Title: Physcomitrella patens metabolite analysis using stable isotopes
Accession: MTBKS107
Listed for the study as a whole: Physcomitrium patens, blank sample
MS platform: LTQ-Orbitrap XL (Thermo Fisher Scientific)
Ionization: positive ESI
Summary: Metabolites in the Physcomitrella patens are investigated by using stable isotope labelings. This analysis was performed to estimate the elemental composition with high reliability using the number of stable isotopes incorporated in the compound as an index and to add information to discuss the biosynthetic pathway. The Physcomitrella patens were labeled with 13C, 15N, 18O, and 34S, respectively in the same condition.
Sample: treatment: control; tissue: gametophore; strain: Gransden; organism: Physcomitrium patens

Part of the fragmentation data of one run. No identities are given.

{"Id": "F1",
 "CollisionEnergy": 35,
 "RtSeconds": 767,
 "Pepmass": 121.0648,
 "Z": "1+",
 "peaks": [[91.166,7.86],[93.119,100.00],[103.091,7.31]]}

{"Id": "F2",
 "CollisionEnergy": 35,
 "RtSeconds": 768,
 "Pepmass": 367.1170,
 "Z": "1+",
 "peaks": [[159.002,4.35],[176.013,5.39],[202.066,14.17],[220.158,33.15],[238.057,100.00],[249.165,17.64],[303.850,2.43],[305.068,18.84],[349.062,9.85],[350.111,2.46]]}

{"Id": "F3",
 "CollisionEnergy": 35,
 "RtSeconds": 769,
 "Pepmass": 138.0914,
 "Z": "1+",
 "peaks": [[121.079,100.00]]}

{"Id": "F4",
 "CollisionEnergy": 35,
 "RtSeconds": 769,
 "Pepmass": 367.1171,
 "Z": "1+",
 "peaks": [[159.097,3.36],[176.003,6.33],[202.073,13.04],[220.094,33.40],[238.043,100.00],[249.162,17.29],[304.225,2.85],[305.080,17.18],[349.046,7.04],[350.113,2.55]]}

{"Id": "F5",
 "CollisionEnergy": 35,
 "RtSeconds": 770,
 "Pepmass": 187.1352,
 "peaks": [[97.119,2.24],[115.092,3.49],[125.045,2.85],[142.932,2.64],[146.048,11.21],[155.202,100.00],[178.188,41.16]]}

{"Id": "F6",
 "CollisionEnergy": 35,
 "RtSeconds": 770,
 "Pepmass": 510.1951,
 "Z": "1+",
 "peaks": [[167.097,3.54],[230.170,24.32],[253.186,3.94],[267.210,2.38],[281.120,62.60],[295.056,8.20],[407.096,7.48],[423.071,100.00],[450.530,3.85],[451.168,34.94],[465.690,5.78],[466.312,36.28],[492.122,16.00]]}

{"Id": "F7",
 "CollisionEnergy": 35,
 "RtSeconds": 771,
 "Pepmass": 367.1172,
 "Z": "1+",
 "peaks": [[159.078,4.46],[176.148,5.59],[180.135,2.12],[202.093,15.67],[203.083,2.89],[206.123,2.51],[220.073,35.21],[221.108,4.18],[238.100,100.00],[239.140,7.14],[249.068,16.97],[304.090,2.40],[305.109,16.80],[331.103,3.08],[349.093,7.12],[350.050,3.85]]}

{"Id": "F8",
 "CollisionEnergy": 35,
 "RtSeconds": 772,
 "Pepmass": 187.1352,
 "peaks": [[97.031,4.06],[114.995,6.70],[125.016,6.04],[129.013,2.03],[142.922,6.62],[145.944,25.51],[163.921,2.97],[169.054,2.46],[178.157,100.00]]}

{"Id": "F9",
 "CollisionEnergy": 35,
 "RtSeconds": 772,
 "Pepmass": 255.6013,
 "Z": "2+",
 "peaks": [[110.128,30.40],[123.115,11.18],[124.132,47.41],[130.266,2.79],[149.161,3.84],[167.117,9.61],[185.127,43.75],[186.162,12.05],[214.022,2.07],[219.166,2.37],[223.133,2.07],[227.176,17.83],[229.087,99.80],[230.126,84.86],[233.677,12.92],[237.120,14.09],[246.669,2.29],[249.157,2.35],[281.101,100.00],[282.154,10.19]]}

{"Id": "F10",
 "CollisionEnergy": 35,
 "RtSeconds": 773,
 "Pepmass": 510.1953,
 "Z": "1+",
 "peaks": [[167.188,3.89],[186.126,5.13],[230.152,27.29],[253.182,4.04],[281.136,66.46],[295.202,10.20],[407.208,5.72],[423.039,100.00],[451.019,44.68],[465.163,2.39],[466.226,34.30],[492.065,13.27]]}

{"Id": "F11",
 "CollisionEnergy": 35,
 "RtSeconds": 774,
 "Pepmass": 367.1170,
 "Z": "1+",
 "peaks": [[159.097,3.48],[176.095,5.67],[202.114,13.60],[220.069,31.93],[238.055,100.00],[249.078,17.70],[305.044,17.43],[331.107,2.57],[349.079,8.16],[350.135,2.06]]}

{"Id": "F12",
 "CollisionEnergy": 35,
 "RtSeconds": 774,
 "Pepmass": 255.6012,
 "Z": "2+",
 "peaks": [[110.145,14.48],[123.189,5.24],[124.203,21.70],[130.319,2.05],[149.113,2.02],[167.102,3.82],[185.162,18.08],[186.255,5.46],[227.194,100.00],[229.136,46.02],[230.201,36.57],[233.709,6.70],[237.133,10.75],[281.132,42.46],[282.171,4.18]]}

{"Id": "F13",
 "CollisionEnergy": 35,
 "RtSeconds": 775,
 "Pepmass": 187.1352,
 "peaks": [[88.089,2.42],[97.068,5.73],[115.073,9.22],[125.036,9.09],[129.102,2.73],[143.018,8.54],[146.000,36.96],[155.199,100.00],[164.010,3.32],[169.029,2.15],[178.188,41.16]]}

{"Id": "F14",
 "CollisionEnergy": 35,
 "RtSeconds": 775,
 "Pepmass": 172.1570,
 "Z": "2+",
 "peaks": [[55.161,2.21],[142.717,14.64],[163.669,100.00],[227.290,3.32],[255.091,12.70],[272.199,14.69]]}

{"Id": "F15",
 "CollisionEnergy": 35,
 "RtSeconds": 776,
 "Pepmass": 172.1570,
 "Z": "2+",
 "peaks": [[55.163,3.38],[72.149,2.23],[89.125,3.81],[142.755,15.00],[163.751,100.00],[164.759,2.37],[227.237,2.55],[255.147,13.44],[256.118,2.15],[272.254,13.84],[273.373,2.49]]}

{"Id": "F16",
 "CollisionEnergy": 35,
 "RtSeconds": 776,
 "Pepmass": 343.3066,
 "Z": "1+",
 "peaks": [[168.207,2.09],[196.194,4.20],[211.231,3.13],[213.149,3.42],[227.215,54.00],[228.161,2.08],[255.170,37.52],[267.221,8.40],[284.211,100.00]]}

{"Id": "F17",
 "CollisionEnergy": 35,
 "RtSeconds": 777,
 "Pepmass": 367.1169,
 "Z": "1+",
 "peaks": [[159.079,3.57],[176.005,4.94],[179.994,2.03],[202.066,13.96],[220.007,30.79],[238.111,100.00],[249.014,15.91],[305.035,17.02],[331.143,2.12],[349.030,8.31],[350.110,3.00]]}

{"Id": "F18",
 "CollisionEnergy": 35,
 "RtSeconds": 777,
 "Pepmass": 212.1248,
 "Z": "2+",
 "peaks": [[180.163,100.00],[182.697,7.84],[364.183,2.85]]}

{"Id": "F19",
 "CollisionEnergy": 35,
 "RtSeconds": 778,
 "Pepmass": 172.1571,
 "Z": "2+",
 "peaks": [[55.186,2.72],[72.106,2.75],[89.233,2.82],[142.753,15.64],[163.784,100.00],[164.783,2.37],[227.272,2.67],[255.121,14.18],[272.273,15.01],[273.327,2.12]]}

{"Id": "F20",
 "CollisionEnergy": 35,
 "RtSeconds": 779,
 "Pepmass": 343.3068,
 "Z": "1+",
 "peaks": [[168.112,2.72],[196.157,4.23],[211.147,4.17],[212.234,3.18],[213.129,3.82],[227.253,61.33],[228.221,2.33],[255.173,38.38],[267.240,8.65],[284.316,100.00]]}

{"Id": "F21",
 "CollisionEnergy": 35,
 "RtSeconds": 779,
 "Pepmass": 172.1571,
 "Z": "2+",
 "peaks": [[55.191,2.30],[142.772,15.25],[163.799,100.00],[227.203,2.45],[255.150,11.08],[272.279,13.20]]}

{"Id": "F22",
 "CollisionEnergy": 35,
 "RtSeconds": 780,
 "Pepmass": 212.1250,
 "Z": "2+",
 "peaks": [[180.175,100.00],[182.588,8.09],[364.241,4.05]]}

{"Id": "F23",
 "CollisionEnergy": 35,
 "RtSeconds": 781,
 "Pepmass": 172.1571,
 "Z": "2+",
 "peaks": [[55.184,2.78],[72.238,3.03],[89.156,4.50],[142.778,16.55],[163.825,100.00],[227.181,2.96],[254.537,2.01],[255.152,11.24],[256.166,2.37],[272.242,14.26],[273.277,2.25]]}

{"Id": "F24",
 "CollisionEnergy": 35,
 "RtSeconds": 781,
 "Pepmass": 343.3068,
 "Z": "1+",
 "peaks": [[100.108,8.38],[168.206,3.07],[211.209,2.42],[212.237,3.69],[213.117,3.36],[227.188,53.76],[255.156,37.35],[267.305,7.30],[284.199,100.00]]}

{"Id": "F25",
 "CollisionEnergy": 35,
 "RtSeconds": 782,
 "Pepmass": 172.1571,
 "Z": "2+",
 "peaks": [[55.208,2.16],[142.760,14.31],[163.802,100.00],[255.087,12.46],[272.253,11.40]]}

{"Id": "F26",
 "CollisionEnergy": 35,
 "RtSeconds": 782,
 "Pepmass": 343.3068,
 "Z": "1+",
 "peaks": [[141.118,2.75],[168.188,4.11],[211.256,2.47],[212.192,5.35],[213.129,7.60],[214.254,2.00],[227.233,53.71],[255.112,40.60],[256.218,18.37],[267.272,10.17],[268.276,3.48],[284.202,100.00],[285.311,42.36],[326.114,3.07]]}

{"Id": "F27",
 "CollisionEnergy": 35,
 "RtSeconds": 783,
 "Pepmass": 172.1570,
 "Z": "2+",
 "peaks": [[55.158,2.93],[72.111,3.20],[89.166,7.69],[132.100,3.56],[142.794,17.64],[153.161,2.73],[163.758,100.00],[164.749,2.25],[227.227,2.78],[255.139,12.36],[256.227,2.04],[272.256,15.05],[273.325,2.17]]}

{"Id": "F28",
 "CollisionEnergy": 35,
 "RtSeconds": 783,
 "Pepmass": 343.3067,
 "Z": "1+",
 "peaks": [[168.082,3.06],[196.199,4.83],[211.250,3.76],[213.136,3.47],[227.231,60.94],[255.130,41.41],[267.204,9.44],[284.188,100.00]]}

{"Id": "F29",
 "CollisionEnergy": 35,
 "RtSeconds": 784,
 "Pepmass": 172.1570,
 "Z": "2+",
 "peaks": [[55.230,3.20],[142.785,18.70],[163.664,100.00],[164.284,20.52],[227.278,3.19],[255.104,14.75],[272.193,14.22],[273.314,2.09]]}

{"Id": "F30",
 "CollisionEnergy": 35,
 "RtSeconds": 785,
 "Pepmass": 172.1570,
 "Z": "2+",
 "peaks": [[55.200,2.25],[142.639,13.39],[163.721,100.00],[227.238,2.47],[255.106,12.23],[272.229,13.90]]}

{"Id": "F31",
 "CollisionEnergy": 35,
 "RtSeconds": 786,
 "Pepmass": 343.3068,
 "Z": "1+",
 "peaks": [[168.115,2.22],[196.153,3.89],[211.150,3.96],[213.204,2.61],[227.163,49.88],[255.108,33.45],[256.160,2.91],[267.164,6.87],[284.195,100.00],[325.167,4.01]]}

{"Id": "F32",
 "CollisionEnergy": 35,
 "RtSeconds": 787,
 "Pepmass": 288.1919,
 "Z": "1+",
 "peaks": [[114.141,100.00],[271.159,2.01]]}

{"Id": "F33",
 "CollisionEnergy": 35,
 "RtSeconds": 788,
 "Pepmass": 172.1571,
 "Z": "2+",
 "peaks": [[55.183,2.08],[72.134,2.27],[142.735,13.28],[163.683,100.00],[227.311,2.48],[255.171,12.98],[272.294,15.99]]}

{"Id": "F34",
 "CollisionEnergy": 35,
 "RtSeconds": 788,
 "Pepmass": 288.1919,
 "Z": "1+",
 "peaks": [[114.148,100.00],[270.140,2.15],[271.197,3.61]]}

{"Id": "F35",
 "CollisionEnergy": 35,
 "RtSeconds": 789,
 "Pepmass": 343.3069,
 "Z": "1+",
 "peaks": [[168.027,2.41],[196.156,4.43],[211.139,2.34],[212.253,5.05],[213.199,3.52],[227.267,49.44],[228.276,5.21],[255.133,32.45],[256.238,2.41],[267.244,8.00],[284.226,100.00]]}

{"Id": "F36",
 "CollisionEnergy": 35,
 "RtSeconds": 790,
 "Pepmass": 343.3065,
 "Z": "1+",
 "peaks": [[100.127,8.06],[168.048,3.81],[196.145,6.04],[211.174,3.25],[212.226,5.56],[213.175,3.55],[227.200,58.45],[228.229,15.36],[255.157,35.30],[256.204,6.60],[267.256,9.00],[284.264,100.00],[285.234,14.70]]}

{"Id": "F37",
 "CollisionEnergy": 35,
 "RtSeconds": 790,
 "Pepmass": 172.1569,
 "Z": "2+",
 "peaks": [[142.735,10.14],[163.718,100.00],[255.160,9.33],[272.239,10.10]]}

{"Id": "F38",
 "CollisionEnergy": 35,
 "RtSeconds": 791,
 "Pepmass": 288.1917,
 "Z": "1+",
 "peaks": [[175.155,26.95],[187.182,7.64],[200.857,6.57],[203.092,24.06],[204.235,17.93],[220.246,5.50],[226.220,5.37],[227.984,17.72],[242.009,19.95],[244.170,5.62],[245.881,5.06],[246.858,69.58],[253.129,9.53],[258.038,9.99],[260.096,11.52],[269.946,91.21],[271.173,100.00],[272.057,19.48],[272.965,19.98],[274.079,7.20],[278.946,18.60],[285.813,7.39]]}

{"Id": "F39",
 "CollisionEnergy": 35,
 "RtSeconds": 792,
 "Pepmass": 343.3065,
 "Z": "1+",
 "peaks": [[168.135,2.68],[196.150,4.43],[211.175,2.84],[212.253,5.08],[213.161,3.62],[227.223,59.81],[228.218,13.56],[255.178,36.47],[256.320,5.97],[267.227,9.47],[284.248,100.00],[285.238,14.33]]}

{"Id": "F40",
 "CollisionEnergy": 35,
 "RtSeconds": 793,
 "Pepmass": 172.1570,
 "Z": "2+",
 "peaks": [[142.685,14.61],[163.712,100.00],[227.209,2.49],[255.203,12.73],[272.308,12.61]]}

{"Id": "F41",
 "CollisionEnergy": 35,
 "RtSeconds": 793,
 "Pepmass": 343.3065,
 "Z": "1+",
 "peaks": [[168.079,3.17],[196.118,5.05],[211.193,3.57],[212.240,5.29],[213.234,5.59],[227.231,53.17],[228.216,17.64],[255.194,42.09],[256.198,10.61],[266.318,2.17],[267.258,9.02],[284.233,100.00],[285.227,28.30]]}

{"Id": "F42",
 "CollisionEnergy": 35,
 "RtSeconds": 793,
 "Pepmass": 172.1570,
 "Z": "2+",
 "peaks": [[55.188,2.17],[142.767,13.70],[163.757,100.00],[227.342,2.35],[255.126,9.92],[272.231,11.81]]}

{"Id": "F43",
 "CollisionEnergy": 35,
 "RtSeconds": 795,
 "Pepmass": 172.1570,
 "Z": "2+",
 "peaks": [[55.179,3.00],[72.167,2.47],[89.105,3.23],[142.790,14.89],[153.056,3.64],[163.737,100.00],[164.738,2.01],[227.249,2.33],[255.116,11.33],[272.219,13.90]]}

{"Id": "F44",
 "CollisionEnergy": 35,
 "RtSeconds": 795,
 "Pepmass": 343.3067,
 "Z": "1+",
 "peaks": [[168.009,3.37],[196.074,4.34],[211.238,2.88],[212.272,4.10],[213.263,3.52],[227.272,53.47],[228.282,2.87],[255.124,35.01],[267.236,8.92],[284.208,100.00]]}

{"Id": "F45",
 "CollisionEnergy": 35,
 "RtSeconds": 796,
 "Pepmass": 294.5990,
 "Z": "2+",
 "peaks": [[130.066,43.43],[225.518,3.84],[230.177,4.40],[245.076,2.99],[248.255,2.53],[257.204,18.09],[263.156,22.39],[276.230,2.03],[281.128,4.57],[283.223,4.68],[286.092,54.88],[286.744,3.44],[315.161,6.60],[356.157,3.03],[459.203,100.00],[460.239,5.19],[513.131,4.43]]}

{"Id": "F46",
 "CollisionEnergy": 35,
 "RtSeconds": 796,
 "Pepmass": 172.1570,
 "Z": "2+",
 "peaks": [[55.238,2.34],[142.784,14.81],[163.759,100.00],[227.228,2.59],[255.153,11.15],[272.191,12.41]]}

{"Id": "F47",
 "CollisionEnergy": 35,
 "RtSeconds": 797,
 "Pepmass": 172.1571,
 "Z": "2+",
 "peaks": [[55.197,2.64],[72.145,3.05],[89.147,6.98],[132.119,3.22],[142.754,16.17],[153.144,7.19],[163.803,100.00],[164.690,2.38],[227.252,2.12],[255.110,12.78],[256.117,2.00],[272.293,13.37]]}

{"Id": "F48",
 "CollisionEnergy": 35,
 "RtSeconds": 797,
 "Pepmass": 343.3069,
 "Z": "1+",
 "peaks": [[168.037,3.12],[196.158,3.73],[211.181,3.32],[213.206,2.88],[227.216,51.51],[228.200,3.49],[255.171,36.33],[267.306,9.12],[284.236,100.00]]}

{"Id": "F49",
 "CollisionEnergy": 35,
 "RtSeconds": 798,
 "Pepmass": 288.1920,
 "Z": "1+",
 "peaks": [[177.197,4.63],[203.018,6.81],[204.210,20.20],[214.962,4.12],[217.057,3.10],[220.180,26.00],[224.991,9.98],[226.108,6.66],[229.116,8.89],[238.974,6.56],[242.242,8.91],[243.203,3.23],[243.920,3.99],[246.951,10.55],[253.225,13.06],[260.095,8.87],[265.061,3.09],[270.218,35.64],[271.256,100.00],[272.003,17.24],[274.074,19.31],[278.973,14.98]]}

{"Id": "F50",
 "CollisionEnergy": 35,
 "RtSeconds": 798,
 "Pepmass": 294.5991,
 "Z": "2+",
 "peaks": [[130.099,40.62],[225.599,3.57],[230.097,5.90],[245.126,3.45],[257.201,19.19],[263.160,14.99],[281.125,4.23],[283.297,2.43],[286.117,59.81],[286.762,2.64],[315.129,4.75],[356.180,2.55],[459.213,100.00],[460.286,4.66],[513.125,4.94]]}

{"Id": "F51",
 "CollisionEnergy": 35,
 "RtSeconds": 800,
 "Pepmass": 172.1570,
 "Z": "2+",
 "peaks": [[55.133,2.19],[142.690,13.54],[163.650,100.00],[227.262,2.31],[255.102,12.78],[272.317,13.45]]}

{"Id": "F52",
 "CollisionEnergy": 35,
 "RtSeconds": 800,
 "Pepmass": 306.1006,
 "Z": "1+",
 "peaks": [[144.101,100.00]]}

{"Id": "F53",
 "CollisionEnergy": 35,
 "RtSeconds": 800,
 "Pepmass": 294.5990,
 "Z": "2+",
 "peaks": [[130.127,42.14],[225.522,3.15],[230.109,4.04],[243.121,2.01],[245.084,3.38],[257.089,18.04],[263.099,17.79],[276.161,3.10],[281.183,4.51],[283.193,4.62],[286.123,63.96],[315.127,6.93],[356.139,2.13],[459.159,100.00],[460.296,6.44],[513.072,6.08]]}

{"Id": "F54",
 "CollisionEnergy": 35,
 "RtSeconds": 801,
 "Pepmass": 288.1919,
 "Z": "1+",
 "peaks": [[86.115,11.44],[160.141,13.67],[175.163,37.94],[188.188,7.21],[190.105,6.33],[203.059,10.18],[204.207,19.32],[220.134,17.44],[226.027,22.96],[238.019,14.84],[240.160,8.42],[241.983,24.26],[244.293,13.50],[246.805,43.65],[252.898,8.43],[257.830,8.37],[270.118,74.12],[271.143,100.00],[271.942,36.77],[273.076,16.94],[276.908,6.79],[282.064,7.60]]}

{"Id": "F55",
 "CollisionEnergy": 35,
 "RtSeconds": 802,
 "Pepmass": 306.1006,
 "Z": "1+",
 "peaks": [[144.050,100.00],[288.012,2.04]]}

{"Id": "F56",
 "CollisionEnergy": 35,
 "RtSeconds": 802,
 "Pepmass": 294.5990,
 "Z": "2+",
 "peaks": [[130.072,38.43],[225.657,4.29],[230.100,5.53],[245.031,4.04],[257.150,17.35],[263.089,18.01],[276.216,2.46],[277.032,2.53],[281.155,4.95],[283.162,4.11],[286.055,49.24],[286.735,3.38],[315.122,6.57],[356.082,2.81],[459.144,100.00],[460.226,6.48],[513.057,4.84]]}

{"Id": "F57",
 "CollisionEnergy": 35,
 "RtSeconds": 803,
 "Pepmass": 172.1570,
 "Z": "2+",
 "peaks": [[72.134,2.97],[89.122,2.21],[142.686,11.19],[163.672,100.00],[227.316,2.48],[255.140,8.95],[272.316,12.32]]}

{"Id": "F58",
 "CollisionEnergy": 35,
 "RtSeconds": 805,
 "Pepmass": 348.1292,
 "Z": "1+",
 "peaks": [[123.112,17.47],[151.065,25.81],[169.058,100.00],[180.098,9.36],[185.947,8.92],[235.047,2.16]]}

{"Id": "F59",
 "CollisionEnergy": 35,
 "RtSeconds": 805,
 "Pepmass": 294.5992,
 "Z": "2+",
 "peaks": [[130.135,44.73],[225.629,2.22],[230.133,4.39],[231.143,2.41],[243.152,2.20],[245.060,3.93],[257.156,21.41],[263.138,14.59],[276.072,4.12],[276.965,4.86],[281.211,3.59],[283.234,2.00],[286.174,59.86],[315.224,5.49],[356.106,2.45],[459.197,100.00],[460.132,8.89],[513.053,5.85]]}

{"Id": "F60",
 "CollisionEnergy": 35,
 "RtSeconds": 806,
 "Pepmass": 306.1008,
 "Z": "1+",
 "peaks": [[144.061,100.00],[288.054,9.58]]}

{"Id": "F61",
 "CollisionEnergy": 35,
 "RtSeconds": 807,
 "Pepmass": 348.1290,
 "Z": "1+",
 "peaks": [[151.130,25.59],[169.052,100.00],[180.111,10.36],[185.966,8.40],[235.066,2.89],[330.008,4.36],[330.692,4.70]]}

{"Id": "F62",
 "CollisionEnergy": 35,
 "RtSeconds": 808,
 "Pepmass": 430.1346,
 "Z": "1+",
 "peaks": [[136.099,9.18],[147.076,5.22],[165.017,27.49],[166.146,5.37],[178.111,2.05],[182.075,100.00],[224.094,13.61],[267.165,2.49],[272.096,4.06],[326.012,2.43],[344.106,6.87],[350.229,5.85],[368.131,8.28],[384.068,16.26],[394.169,21.08],[412.108,43.85]]}

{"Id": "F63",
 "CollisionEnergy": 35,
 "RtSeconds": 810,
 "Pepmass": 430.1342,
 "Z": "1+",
 "peaks": [[136.078,9.41],[147.076,6.08],[165.081,25.46],[166.177,4.22],[182.111,100.00],[224.073,13.05],[267.097,4.23],[272.078,4.35],[344.086,7.88],[350.080,7.32],[368.117,5.61],[376.060,2.20],[384.226,15.99],[394.082,21.94],[412.083,40.97]]}
